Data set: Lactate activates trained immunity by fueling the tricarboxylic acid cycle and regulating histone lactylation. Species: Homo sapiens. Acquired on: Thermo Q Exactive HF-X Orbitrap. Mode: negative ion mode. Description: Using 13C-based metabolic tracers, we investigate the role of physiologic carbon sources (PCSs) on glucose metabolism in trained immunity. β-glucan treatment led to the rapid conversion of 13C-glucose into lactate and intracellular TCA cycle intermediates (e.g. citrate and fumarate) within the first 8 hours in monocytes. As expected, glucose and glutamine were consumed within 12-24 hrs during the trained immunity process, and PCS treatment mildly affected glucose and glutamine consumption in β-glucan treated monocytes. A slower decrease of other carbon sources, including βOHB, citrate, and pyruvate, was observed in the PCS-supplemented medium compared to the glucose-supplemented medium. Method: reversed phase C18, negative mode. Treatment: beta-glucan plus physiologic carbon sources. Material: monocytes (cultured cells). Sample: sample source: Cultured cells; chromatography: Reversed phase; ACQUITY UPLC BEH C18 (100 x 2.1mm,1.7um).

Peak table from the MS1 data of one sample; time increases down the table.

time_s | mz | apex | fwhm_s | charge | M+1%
768 | 115.921 | 1.8e4 | 38 | - | -
768 | 604.463 | 1.1e4 | 5 | - | -
768 | 836.515 | 9.2e3 | 4 | - | -
768 | 379.270 | 8.8e3 | 52 | - | -
769 | 826.565 | 1.1e5 | 5 | 1 | 51
769 | 775.534 | 9.3e4 | 5 | 1 | 48
769 | 747.569 | 3.5e4 | 4 | 1 | 48
769 | 459.370 | 2.2e4 | 4 | 1 | 24
769 | 786.513 | 2.2e4 | 8 | - | -
769 | 622.545 | 1.7e4 | 6 | 1 | 40
769 | 469.267 | 1.1e4 | 35 | - | -
769 | 607.423 | 1.0e4 | 6 | - | -
769 | 695.528 | 9.5e3 | 29 | - | -
769 | 948.602 | 7.5e3 | 8 | 1 | 82
769 | 363.258 | 7.3e3 | 37 | - | -
769 | 765.478 | 7.3e3 | 4 | - | -
770 | 75.009 | 6.7e4 | 39 | - | -
770 | 681.513 | 3.5e4 | 14 | 1 | 45
770 | 843.525 | 3.3e4 | 4 | 1 | 57
770 | 894.555 | 3.1e4 | 6 | 1 | 64
770 | 100.934 | 2.3e4 | 35 | - | -
770 | 552.464 | 1.7e4 | 3 | - | -
770 | 303.799 | 1.1e4 | 11 | - | -
770 | 157.012 | 1.1e4 | 8 | - | -
771 | 339.328 | 9.2e4 | 4 | 1 | 23
771 | 191.020 | 8.1e4 | 2 | - | -
771 | 110.976 | 5.7e4 | 15 | - | -
771 | 708.531 | 4.8e4 | 3 | 1 | 47
771 | 819.523 | 2.7e4 | 4 | - | -
771 | 111.009 | 2.1e4 | 3 | - | -
771 | 248.961 | 1.6e4 | 6 | - | -
771 | 797.539 | 1.2e4 | 5 | - | -
771 | 557.460 | 8.7e3 | 5 | - | -
771 | 149.010 | 4.0e4 | 5 | - | -
771 | 174.957 | 3.1e4 | 6 | - | -
772 | 145.051 | 6.9e4 | 6 | - | -
772 | 117.020 | 5.8e4 | 6 | - | -
772 | 322.905 | 2.5e4 | 3 | - | -
772 | 98.956 | 2.5e4 | 4 | - | -
772 | 260.874 | 2.3e4 | 3 | - | -
772 | 480.310 | 1.5e4 | 4 | - | -
772 | 220.966 | 1.3e4 | 6 | - | -
772 | 328.861 | 1.2e4 | 3 | - | -
772 | 186.930 | 6.9e4 | 4 | - | -
772 | 205.036 | 6.1e4 | 8 | 1 | 9
772 | 254.917 | 6.1e4 | 4 | - | -
772 | 216.910 | 4.1e4 | 4 | - | -
772 | 111.009 | 3.7e4 | 5 | - | -
772 | 163.025 | 3.1e4 | 9 | - | -
772 | 154.934 | 2.3e4 | 23 | - | -
772 | 599.322 | 2.1e4 | 4 | - | -
772 | 164.948 | 1.8e4 | 4 | - | -
772 | 238.892 | 1.8e4 | 4 | - | -
772 | 147.030 | 1.7e4 | 30 | - | -
772 | 524.279 | 1.6e4 | 4 | 1 | 28
772 | 180.974 | 1.5e4 | 7 | - | -
772 | 135.032 | 1.2e4 | 14 | - | -
772 | 288.953 | 1.0e4 | 6 | - | -
772 | 99.007 | 9.1e3 | 6 | - | -
772 | 194.928 | 7.3e3 | 3 | - | -
773 | 122.907 | 9.8e4 | 24 | - | -
773 | 166.970 | 5.0e4 | 7 | - | -
773 | 118.942 | 2.6e4 | 5 | - | -
773 | 105.020 | 2.6e4 | 43 | - | -
773 | 84.991 | 1.7e4 | 8 | - | -
773 | 188.888 | 1.5e4 | 8 | - | -
773 | 187.889 | 1.3e4 | 7 | - | -
773 | 178.973 | 1.0e4 | 10 | - | -
773 | 181.938 | 9.9e3 | 5 | - | -
773 | 168.976 | 9.2e3 | 3 | - | -
773 | 268.942 | 9.0e3 | 6 | - | -
773 | 189.890 | 8.9e3 | 8 | - | -
773 | 524.300 | 8.9e3 | 4 | - | -
773 | 238.901 | 8.3e3 | 8 | - | -
773 | 326.931 | 7.7e3 | 4 | - | -
774 | 162.894 | 4.3e4 | 12 | - | -
774 | 98.972 | 4.2e4 | 5 | - | -
774 | 146.966 | 3.5e4 | 6 | - | -
774 | 160.893 | 3.2e4 | 13 | - | -
774 | 159.894 | 3.1e4 | 15 | - | -
774 | 156.895 | 2.6e4 | 13 | - | -
774 | 254.887 | 2.4e4 | 6 | - | -
774 | 286.938 | 1.8e4 | 6 | - | -
774 | 110.992 | 1.4e4 | 3 | - | -
774 | 184.890 | 1.4e4 | 8 | - | -
774 | 140.983 | 1.2e4 | 3 | - | -
774 | 154.999 | 1.0e4 | 7 | - | -
774 | 354.926 | 9.4e3 | 6 | - | -
774 | 216.919 | 8.5e3 | 9 | - | -
774 | 619.292 | 8.2e3 | 4 | - | -
774 | 256.889 | 8.1e3 | 5 | - | -
774 | 129.976 | 5.1e4 | 6 | - | -
774 | 78.959 | 5.0e4 | 5 | - | -
774 | 103.004 | 4.6e4 | 10 | - | -
774 | 218.950 | 3.3e4 | 6 | - | -
774 | 158.894 | 1.7e4 | 13 | - | -
774 | 252.886 | 1.7e4 | 6 | - | -
774 | 251.887 | 1.5e4 | 7 | - | -
774 | 248.888 | 1.3e4 | 7 | - | -
774 | 258.943 | 1.3e4 | 6 | - | -
